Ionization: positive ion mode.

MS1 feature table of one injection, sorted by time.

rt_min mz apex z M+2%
15.75 570.557 3.2e1 - -
15.75 182.965 5.3e1 - -
15.75 674.602 3.8e1 - -
15.75 537.474 2.8e1 - -
15.75 691.657 2.4e1 - -
15.75 927.152 2.2e1 - -
15.75 668.568 2.2e1 - -
15.75 284.902 2.0e1 - -
15.76 141.985 5.3e1 - -
15.76 534.466 5.0e1 - -
15.76 589.509 3.5e1 - -
15.76 615.520 3.4e1 - -
15.76 647.580 2.6e1 - -
15.76 715.146 2.3e1 - -
15.77 608.560 7.0e1 - -
15.77 568.541 6.9e1 - -
15.77 554.521 6.7e1 - -
15.77 596.561 5.8e1 - -
15.77 551.501 4.4e1 - -
15.77 652.617 3.7e1 - -
15.77 509.436 2.2e1 - -
15.77 601.212 1.6e1 - -
15.78 813.451 5.0e1 - -
15.78 485.310 4.4e1 - -
15.78 975.487 3.9e1 - -
15.78 546.457 3.3e1 - -
15.78 611.598 2.5e1 - -
15.78 598.598 2.2e1 - -
15.79 536.485 6.4e1 - -
15.79 630.553 5.2e1 - -
15.79 512.492 4.9e1 1 -
15.79 356.172 3.1e1 - -
15.79 608.381 3.1e1 - -
15.79 507.237 2.6e1 - -
15.79 530.428 2.2e1 - -
15.79 567.308 2.0e1 - -
15.80 604.536 7.7e1 1 -
15.80 526.497 5.0e1 - -
15.80 413.246 4.1e1 - -
15.80 637.607 3.4e1 - -
15.80 603.522 3.3e1 - -
15.80 619.562 3.3e1 - -
15.80 555.523 3.2e1 - -
15.80 689.610 2.0e1 - -
15.80 507.429 1.6e1 - -
15.80 613.452 1.4e1 - -
15.80 624.591 6.4e1 - -
15.80 539.491 3.7e1 - -
15.80 633.570 3.7e1 - -
15.80 561.476 2.6e1 - -
15.80 506.431 2.5e1 - -
15.80 659.583 2.3e1 - -
15.81 650.605 5.9e1 - -
15.81 529.340 4.4e1 - -
15.81 628.528 4.3e1 - -
15.81 649.599 3.7e1 - -
15.81 223.988 3.5e1 - -
15.81 146.981 2.8e1 - -
15.82 621.567 3.6e1 - -
15.82 583.565 2.9e1 - -
15.82 704.658 2.9e1 - -
15.82 587.498 2.7e1 - -
15.82 715.136 2.6e1 - -
15.82 482.438 2.4e1 - -
15.82 523.463 2.0e1 - -
15.82 115.972 1.6e1 - -
15.83 540.512 7.5e1 - -
15.83 631.551 3.6e1 - -
15.83 678.643 3.5e1 - -
15.83 338.323 3.3e1 - -
15.83 484.453 3.0e1 - -
15.83 525.489 2.8e1 - -
15.83 663.593 2.7e1 - -
15.84 646.573 5.5e1 - -
15.84 553.510 5.0e1 - -
15.84 635.577 3.6e1 - -
15.84 640.618 2.8e1 - -
15.84 165.989 1.8e1 - -
15.84 450.361 1.3e1 - -
15.85 562.495 7.2e1 - -
15.85 638.609 4.8e1 - -
15.85 565.513 4.6e1 - -
15.85 690.432 1.9e1 - -
15.85 103.962 1.9e1 - -
15.85 182.184 1.7e1 - -
15.86 485.317 5.0e1 1 -
15.86 569.549 3.7e1 - -
15.86 141.956 2.8e1 - -
15.86 527.381 1.9e1 - -
15.86 582.556 6.2e1 - -
15.86 602.528 5.7e1 - -
15.86 480.396 3.4e1 - -
15.86 558.462 2.7e1 - -
15.86 142.990 2.1e1 - -
15.86 229.138 1.7e1 - -
15.86 114.020 1.4e1 - -
15.87 522.461 4.8e1 - -
15.87 607.558 4.8e1 - -
15.87 937.504 4.4e1 - -
15.87 688.619 3.3e1 - -
15.87 714.633 2.4e1 - -
15.87 493.421 1.6e1 - -
15.88 644.563 5.3e1 - -
15.88 591.514 4.4e1 - -
15.88 598.552 3.8e1 - -
15.88 243.882 3.6e1 - -
15.88 700.620 3.4e1 - -
15.88 702.634 3.1e1 - -
15.89 650.617 6.2e1 - -
15.89 646.583 6.0e1 - -
15.89 706.654 3.2e1 - -
15.89 677.608 2.9e1 - -
15.89 561.469 2.3e1 - -
15.89 599.353 2.2e1 - -
15.90 636.596 6.8e1 1 -
15.90 588.508 5.9e1 - -
15.90 616.533 5.6e1 - -
15.90 591.527 5.4e1 - -
15.90 605.527 4.2e1 - -
15.90 577.511 3.7e1 - -
15.90 672.589 3.6e1 - -
15.90 609.562 3.2e1 - -
15.90 186.976 3.1e1 - -
15.90 546.455 3.1e1 - -
15.90 698.600 2.5e1 - -
15.90 215.124 2.0e1 - -
15.91 139.992 7.9e1 - -
15.91 554.531 7.1e1 1 -
15.91 579.536 5.2e1 - -
15.91 382.186 4.2e1 - -
15.91 684.574 2.5e1 - -
15.91 520.458 3.6e1 - -
15.91 586.500 3.5e1 - -
15.91 528.511 2.6e1 - -
15.91 383.274 2.3e1 - -
15.91 492.424 2.0e1 - -
15.91 471.212 1.7e1 - -
15.92 581.552 4.8e1 - -
15.92 658.563 3.7e1 - -
15.92 563.499 3.6e1 - -
15.92 652.621 3.4e1 - -
15.92 732.684 2.1e1 - -
15.93 662.606 5.7e1 - -
15.93 397.268 5.4e1 - -
15.93 609.579 3.8e1 - -
15.93 496.446 3.1e1 - -
15.93 615.522 2.7e1 - -
15.93 390.300 1.9e1 - -
15.94 576.509 7.7e1 - -
15.94 648.592 6.5e1 - -
15.94 664.625 4.6e1 - -
15.94 692.656 4.1e1 - -
15.94 542.525 3.5e1 - -
15.94 684.608 2.7e1 - -
15.94 712.596 2.6e1 - -
15.95 567.529 4.4e1 - -
15.95 611.439 3.6e1 - -
15.95 628.539 3.1e1 - -
15.95 494.439 3.1e1 - -
15.95 442.288 2.3e1 - -
15.96 604.537 7.3e1 - -
15.96 636.591 7.2e1 - -
15.96 625.602 3.5e1 - -
15.96 689.621 2.8e1 - -
15.96 223.983 2.6e1 - -
15.96 679.638 2.1e1 - -
15.97 634.584 6.6e1 1 -
15.97 548.476 5.2e1 - -
15.97 512.484 4.2e1 - -
15.97 614.511 4.2e1 - -
15.97 158.966 1.7e1 - -
15.97 623.582 4.3e1 - -
15.97 498.473 3.3e1 - -
15.97 629.529 2.9e1 - -
15.97 485.308 2.3e1 - -
15.98 602.525 7.0e1 - -
15.98 554.521 6.8e1 - -
15.98 184.986 6.1e1 - -
15.98 548.489 4.9e1 - -
15.98 510.472 4.9e1 - -
15.98 508.446 3.6e1 - -
15.98 549.480 3.4e1 - -
15.98 645.563 2.9e1 - -
15.98 691.634 2.7e1 - -
15.98 545.436 2.2e1 - -
15.99 599.367 7.2e1 - -
15.99 524.484 5.6e1 - -
15.99 603.521 4.4e1 - -
15.99 577.508 4.2e1 - -
15.99 663.631 3.4e1 - -
15.99 273.160 2.9e1 - -
15.99 618.372 2.5e1 - -
15.99 704.653 2.3e1 - -
15.99 103.961 2.2e1 - -
15.99 484.461 1.9e1 - -
16.00 616.538 5.8e1 - -
16.00 565.518 4.9e1 - -
16.00 526.498 3.6e1 - -
16.00 569.546 3.4e1 - -
16.00 633.374 2.9e1 - -
